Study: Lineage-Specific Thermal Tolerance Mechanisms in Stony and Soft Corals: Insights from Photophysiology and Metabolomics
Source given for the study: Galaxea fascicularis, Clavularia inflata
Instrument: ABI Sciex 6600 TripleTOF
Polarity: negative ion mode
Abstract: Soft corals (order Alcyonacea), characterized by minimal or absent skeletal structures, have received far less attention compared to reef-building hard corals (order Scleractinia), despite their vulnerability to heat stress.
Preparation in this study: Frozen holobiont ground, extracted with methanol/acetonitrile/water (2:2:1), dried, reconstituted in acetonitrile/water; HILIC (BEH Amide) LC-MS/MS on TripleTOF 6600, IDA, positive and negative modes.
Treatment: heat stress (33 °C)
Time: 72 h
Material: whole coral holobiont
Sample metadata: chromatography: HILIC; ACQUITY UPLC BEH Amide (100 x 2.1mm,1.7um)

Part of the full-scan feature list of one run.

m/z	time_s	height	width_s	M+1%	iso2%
427.217	310	7.0e5	3	-	-
472.111	310	7.0e5	4	-	-
396.124	310	7.0e5	4	-	-
456.133	310	6.3e5	4	40	-
412.103	310	5.2e5	3	-	-
190.036	310	5.1e5	4	-	-
162.839	310	4.9e5	7	-	-
91.030	311	8.7e6	11	-	-
197.808	311	3.1e6	10	-	-
315.039	311	1.8e6	4	-	-
331.071	311	3.5e6	3	-	-
182.032	311	9.4e5	3	-	-
168.981	312	9.8e5	3	-	-
92.028	312	4.9e5	5	-	-
236.990	313	1.1e6	37	-	-
345.034	313	5.5e5	17	-	-
374.992	313	1.3e6	23	14	-
213.077	313	6.4e5	4	-	-
501.027	313	5.0e5	15	39	45
343.037	314	1.6e6	21	-	-
301.027	314	7.4e5	14	33	31
441.018	314	7.4e5	15	30	-
86.001	314	5.6e5	21	-	-
195.906	315	1.2e6	7	-	-
192.911	315	4.7e5	6	-	-
272.883	315	4.6e5	6	-	-
116.929	315	7.5e6	20	-	-
194.906	315	7.5e6	7	-	-
159.041	315	4.5e6	5	-	-
141.031	315	1.6e6	5	-	-
117.929	315	8.4e5	9	-	-
199.098	315	7.2e5	3	-	-
341.999	315	6.8e5	22	-	-
165.990	315	5.7e5	37	-	-
317.004	315	5.4e5	16	-	-
154.966	316	1.7e6	4	-	-
344.039	316	6.0e5	20	-	-
96.960	316	5.5e5	8	-	-
606.991	316	5.3e5	7	41	-
326.022	316	4.7e5	18	-	-
359.015	317	3.0e6	23	24	13
172.958	317	1.3e6	14	-	-
283.029	317	1.4e6	24	-	-
154.947	317	6.5e5	9	-	-
183.078	318	8.8e5	4	-	-
222.044	319	1.5e6	3	-	-
407.000	319	3.9e6	4	11	-
265.094	319	6.0e5	3	-	-
242.035	320	4.0e6	9	8	-
116.025	320	3.4e6	69	-	-
122.976	320	1.7e6	3	-	-
228.055	320	1.2e6	10	-	-
311.122	320	1.2e6	5	-	-
229.108	320	8.2e5	3	-	-
103.004	320	7.9e5	11	-	-
225.981	320	6.1e5	7	-	-
126.056	320	5.1e5	6	-	-
231.028	320	4.8e5	6	-	-
191.020	320	4.7e5	15	-	-
289.070	321	9.1e6	4	11	37
398.167	321	7.6e6	3	19	-
311.110	321	6.7e6	5	23	-
295.119	321	5.8e6	4	16	-
243.992	321	5.0e6	7	9	-
87.020	321	4.8e6	29	-	-
129.019	321	3.6e6	11	8	-
251.129	321	3.2e6	4	20	-
302.056	321	1.5e6	9	-	-
85.029	321	1.4e6	12	-	-
393.100	321	1.3e6	7	-	-
174.041	321	1.3e6	8	-	-
409.077	321	1.2e6	7	28	-
121.030	321	1.2e6	23	-	-
99.009	321	1.1e6	9	-	-
105.019	321	9.7e5	23	-	-
500.134	321	9.3e5	6	50	59
327.087	321	9.1e5	5	-	-
387.109	321	8.8e5	5	-	-
296.099	321	8.2e5	4	-	-
142.051	321	7.1e5	13	-	-
166.048	321	7.0e5	5	-	-
145.064	321	6.9e5	5	-	-
393.114	321	5.4e5	5	-	-
396.127	321	4.8e5	5	-	-
313.116	321	2.5e6	4	14	-
515.180	321	1.6e6	3	-	-
316.089	321	1.4e6	4	-	-
226.070	321	1.3e6	9	-	-
242.043	321	1.1e6	3	-	-
415.095	321	9.8e5	7	29	-
420.136	321	9.7e5	4	26	-
477.173	321	6.9e5	3	-	-
478.153	321	6.7e5	5	49	-
160.062	321	5.8e5	21	-	-
469.113	321	5.4e5	7	-	-
275.062	321	5.1e5	4	-	-
226.057	322	8.1e6	11	14	3
91.030	322	8.0e6	5	-	-
79.030	322	5.0e6	6	-	-
308.061	322	1.1e6	11	22	-
207.051	322	8.9e5	10	-	-
110.036	323	4.9e6	33	-	-
243.008	323	9.9e5	4	-	-
475.104	323	7.4e5	10	-	-
394.102	323	5.9e5	6	-	-
205.000	323	2.1e6	40	10	-
154.018	323	1.5e6	3	-	-
117.021	323	1.4e6	35	-	-
491.079	323	8.4e5	10	-	-
124.040	323	8.2e5	30	-	-
390.063	323	7.0e5	16	-	-
209.042	323	5.7e5	11	-	-
384.060	324	4.6e5	11	-	-
175.025	325	3.6e6	9	7	-
78.919	325	6.6e5	5	-	-
359.968	325	1.3e6	3	-	-
80.917	325	8.1e5	5	-	-
164.022	325	5.9e5	4	-	-
298.060	326	6.1e6	3	10	-
286.093	326	1.3e6	4	-	-
368.069	327	1.6e6	14	-	-
384.046	327	1.4e6	17	-	-
185.082	327	6.6e5	5	-	-
168.015	328	1.8e6	43	-	-
466.049	328	4.9e5	13	-	-
187.098	329	5.3e6	3	11	-
188.057	329	6.0e5	5	-	-
260.089	329	5.3e5	3	-	-
369.070	329	5.4e5	17	-	-
91.030	330	7.7e6	5	-	-
87.020	330	5.1e6	19	-	-
101.024	330	1.9e6	9	-	-
359.015	330	1.7e6	12	-	-
83.014	330	1.1e6	5	-	-
253.019	330	8.3e5	5	-	-
248.971	330	7.1e5	5	-	-
86.001	330	5.9e5	46	-	-
307.084	330	5.7e5	3	-	-
137.987	331	1.4e6	3	-	-
240.019	331	8.6e5	3	-	-
79.957	331	5.3e5	5	-	-
259.013	331	1.1e6	3	-	-
343.037	332	1.1e6	11	35	34
116.929	333	6.4e6	4	-	-
360.017	333	4.6e5	11	-	-
194.906	333	6.2e6	5	-	-
245.043	333	4.4e6	3	-	-
172.958	333	1.4e6	13	-	-
195.906	333	9.3e5	11	-	-
283.029	333	8.7e5	14	20	-
374.992	333	7.4e5	11	-	-
377.086	333	6.7e5	3	-	-
341.109	334	4.2e6	4	13	-
154.947	334	8.6e5	13	-	-
404.105	334	7.0e5	3	-	-
262.093	334	4.7e5	3	-	-
301.141	335	3.8e6	3	14	-
320.092	335	5.4e5	3	-	-
228.099	335	4.7e5	3	-	-
283.130	335	4.6e5	3	-	-
211.082	336	9.7e5	5	-	-
73.030	336	7.7e5	15	-	-
98.025	337	2.5e6	51	-	-
632.870	337	4.7e5	13	-	-
157.062	338	5.3e5	7	-	-
730.846	338	4.7e5	11	-	-
685.161	339	6.8e5	4	-	-
180.064	339	2.0e6	3	-	-
165.019	341	4.8e6	4	8	-
121.030	341	1.5e6	4	-	-
684.736	341	5.8e5	7	-	-
95.986	341	4.7e5	7	-	-
236.861	341	8.1e6	6	3	20
294.903	341	3.5e6	7	-	-
334.838	341	3.0e6	7	-	-
350.869	341	2.8e6	7	5	29
588.835	341	1.8e6	9	12	41
490.857	341	1.7e6	8	10	36
114.980	341	1.6e6	8	-	-
448.847	341	1.3e6	9	-	-
546.824	341	1.2e6	7	13	46
432.815	341	1.1e6	7	-	-
644.801	341	1.0e6	8	-	-
336.836	341	9.2e5	7	-	-
742.778	341	6.8e5	7	-	-
292.828	341	6.8e5	7	-	-
254.891	341	6.0e5	6	-	-
137.997	341	5.9e5	5	-	-
450.845	341	5.7e5	7	-	-
646.800	341	5.5e5	8	-	-
766.682	341	4.9e5	7	-	-
392.880	342	3.0e6	8	8	30
159.030	342	2.6e6	14	-	-
252.893	342	2.5e6	7	-	-
686.812	342	1.0e6	9	-	-
628.770	342	8.1e5	7	-	-
530.793	342	7.9e5	7	-	-
296.901	342	7.6e5	7	-	-
726.747	342	7.0e5	7	-	-
158.970	342	6.6e5	7	-	-
824.725	342	5.6e5	6	-	-
299.004	343	6.9e5	29	-	-
142.975	343	5.7e5	8	-	-
782.713	343	5.3e5	7	-	-
688.811	343	5.3e5	8	-	-
99.009	343	1.2e6	11	-	-
112.015	344	3.4e6	14	-	-
88.040	344	1.1e6	11	-	-
209.058	345	5.3e5	193	-	-
138.971	345	2.4e6	3	-	-
198.992	345	2.2e6	3	-	-
99.009	345	1.2e6	3	-	-
494.957	347	6.0e5	17	-	-
376.906	347	5.2e5	14	-	-
396.980	347	5.1e5	17	-	-
94.981	347	1.0e6	15	-	-
278.929	348	6.1e5	16	-	-
135.030	349	6.2e6	7	5	-
193.035	349	3.4e6	7	6	-
130.051	349	3.3e6	6	6	-
243.018	349	7.7e5	4	-	-
295.067	349	6.1e5	7	-	-
181.072	349	5.7e5	8	-	-
192.052	349	4.9e5	6	-	-
91.030	349	7.5e6	10	-	-
165.041	349	1.5e6	11	-	-
202.120	349	1.5e6	6	-	-
195.051	349	1.2e6	11	-	-
163.025	349	1.1e6	12	-	-
181.052	349	4.9e5	40	-	-
248.078	350	3.0e6	3	9	-
157.062	350	2.6e6	4	-	-
146.082	350	1.4e6	4	-	-
179.056	350	7.0e5	9	-	-
207.051	350	6.5e5	11	-	-
103.004	350	5.7e5	16	-	-
220.119	351	1.1e6	3	-	-
201.125	351	1.1e6	4	-	-
285.029	351	9.3e5	8	-	-
164.035	351	6.9e5	22	-	-
161.960	351	6.4e5	3	-	-
158.046	352	3.9e6	6	7	-
191.056	352	9.1e5	10	-	-
212.068	352	6.8e5	7	-	-
106.041	353	7.2e6	32	-	-
101.024	353	3.9e6	3	-	-
87.020	353	4.9e6	18	-	-
110.036	353	4.5e6	11	-	-
82.030	353	3.4e6	64	-	-
122.036	353	2.3e6	96	-	-
117.021	353	1.3e6	29	-	-
525.161	353	1.1e6	3	-	-
225.008	353	9.8e5	3	-	-
399.045	353	9.3e5	3	-	-
599.117	353	8.1e5	3	-	-
341.077	353	7.4e5	4	-	-
149.072	354	6.5e6	5	10	-
145.014	354	4.3e6	6	5	5
325.089	354	2.5e6	4	24	14
325.102	354	1.9e6	5	15	-
225.088	354	1.5e6	4	-	-
509.189	354	1.1e6	3	-	-
167.083	354	9.0e5	5	-	-
341.065	354	7.7e5	5	-	-
423.067	354	7.3e5	5	-	-
407.093	354	6.0e5	5	-	-
133.014	355	2.4e6	3	-	-
115.004	355	6.3e5	5	-	-
269.114	355	1.1e6	3	-	-
251.104	355	5.0e5	3	-	-
134.895	355	4.7e5	11	-	-
166.984	355	4.6e5	14	-	-
116.929	356	6.1e6	4	-	-
82.030	356	3.1e6	36	-	-
339.093	356	7.6e5	5	-	-
321.083	356	5.3e5	3	-	-
193.072	357	5.1e6	4	7	-
175.062	357	1.1e6	5	-	-
125.025	357	5.9e5	5	-	-
343.037	357	1.0e6	10	-	-
205.036	357	6.2e5	5	-	-
161.046	358	2.3e6	7	-	-
205.000	358	1.8e6	17	-	-
359.015	358	1.5e6	11	-	-
374.992	359	6.4e5	9	-	-
404.105	360	2.6e6	3	12	-
377.086	360	1.4e6	3	-	-
236.990	360	1.1e6	13	-	-
178.087	360	5.4e5	5	-	-
91.030	360	7.2e6	7	-	-
259.094	360	8.3e5	3	-	-
165.990	360	4.7e5	12	-	-
503.162	361	6.9e5	3	-	-
117.929	362	1.1e6	11	-	-
272.883	362	5.7e5	8	-	-
116.929	363	8.5e6	9	-	-
195.906	363	1.7e6	10	-	-
176.093	363	6.1e5	16	-	-
192.911	363	5.2e5	9	-	-
196.904	363	4.8e5	10	-	-
273.010	363	7.1e5	3	-	-
101.024	364	8.2e6	3	-	-
75.009	364	5.5e6	23	-	-
87.009	364	5.1e6	4	-	-
110.036	364	4.7e6	47	-	-
156.103	365	1.1e6	3	-	-
172.098	365	7.8e5	3	-	-
164.039	365	5.9e5	3	-	-
118.051	365	5.7e5	10	-	-
282.096	366	2.8e6	3	-	-
283.029	367	2.0e6	49	-	-
162.960	367	6.0e5	3	-	-
199.022	368	4.6e6	4	-	-
281.026	368	1.8e6	3	-	-
303.007	368	1.0e6	2	-	-
363.029	368	9.3e5	3	-	-
445.032	368	6.8e5	3	-	-
213.971	368	5.7e5	3	-	-
470.996	368	4.9e5	4	-	-
286.974	368	5.7e6	9	-	-
434.949	368	4.7e6	9	-	-
204.971	368	4.2e6	11	-	-
635.003	368	9.7e5	10	-	-
381.009	368	8.4e5	7	-	-
100.986	368	7.3e5	5	-	-
368.977	369	8.3e6	9	-	-
622.916	369	3.1e6	8	-	-
728.881	369	2.4e6	7	-	-
556.945	369	2.0e6	9	-	-
447.035	369	1.7e6	12	-	-
695.895	369	1.6e6	6	-	-
744.912	369	1.6e6	8	-	-
314.969	369	1.3e6	8	-	-
540.913	369	1.3e6	3	-	-
662.909	369	1.1e6	8	-	-
834.844	369	1.0e6	9	-	-
347.020	369	9.6e5	7	-	-
850.877	369	8.3e5	3	-	-
638.948	370	4.4e6	8	-	-
810.883	370	3.6e6	7	-	-
908.917	370	3.0e6	7	-	-
683.914	370	2.5e6	7	-	-
957.849	370	1.8e6	7	-	-
789.878	370	1.8e6	6	-	-
769.882	370	1.8e6	7	-	-
766.420	370	1.8e6	7	-	-
1022.812	370	1.7e6	5	-	-
565.969	370	1.7e6	5	-	-
822.864	370	1.6e6	7	-	-
577.950	370	1.6e6	6	-	-
642.913	370	1.5e6	7	-	-
552.999	370	1.5e6	10	-	-
819.403	370	1.2e6	3	-	-
940.809	370	1.2e6	7	-	-
969.831	370	1.0e6	7	-	-
799.008	370	8.9e5	7	-	-
654.894	370	8.8e5	3	-	-
664.420	370	8.7e5	6	-	-
704.920	370	6.8e6	7	21	-
651.937	370	6.6e6	5	-	-
892.887	370	6.1e6	6	33	-
712.935	370	6.0e6	5	44	-
720.951	370	5.6e6	7	-	-
909.925	370	5.1e6	5	-	-
586.975	370	4.9e6	5	-	-
859.901	370	4.0e6	5	-	-
291.008	370	3.8e6	6	-	-
757.902	370	3.2e6	7	-	-
1080.853	370	3.1e6	5	-	-
816.445	370	2.7e6	5	55	-
830.880	370	2.6e6	6	-	-
724.984	370	2.6e6	5	-	-
716.900	370	2.6e6	7	-	-
154.947	370	2.0e6	5	-	-
934.391	370	1.8e6	7	-	-
673.028	370	1.8e6	5	-	-
675.899	370	1.8e6	6	-	-
883.861	370	1.8e6	5	-	-
917.942	370	1.8e6	5	-	-
1051.833	370	1.7e6	7	-	-
932.879	370	1.7e6	7	-	-
452.014	370	1.7e6	6	-	-
893.388	370	1.4e6	7	142	-
1088.869	370	1.4e6	3	84	-
206.005	370	1.3e6	6	-	-
977.846	370	1.3e6	5	-	-
842.861	370	1.2e6	7	-	-
179.056	370	1.2e6	4	-	-
1100.853	370	1.1e6	7	-	-
619.020	370	1.1e6	5	-	-
167.008	370	1.0e6	7	-	-
377.977	370	9.8e5	9	-	-
1057.395	370	9.7e5	7	155	-
600.025	370	9.1e5	5	-	-
557.978	370	9.0e5	7	-	-
905.368	370	8.8e5	6	-	-
185.018	370	7.8e5	5	-	-
393.972	370	7.6e5	7	-	-
830.949	370	7.3e5	4	-	-
748.946	370	6.2e5	5	-	-
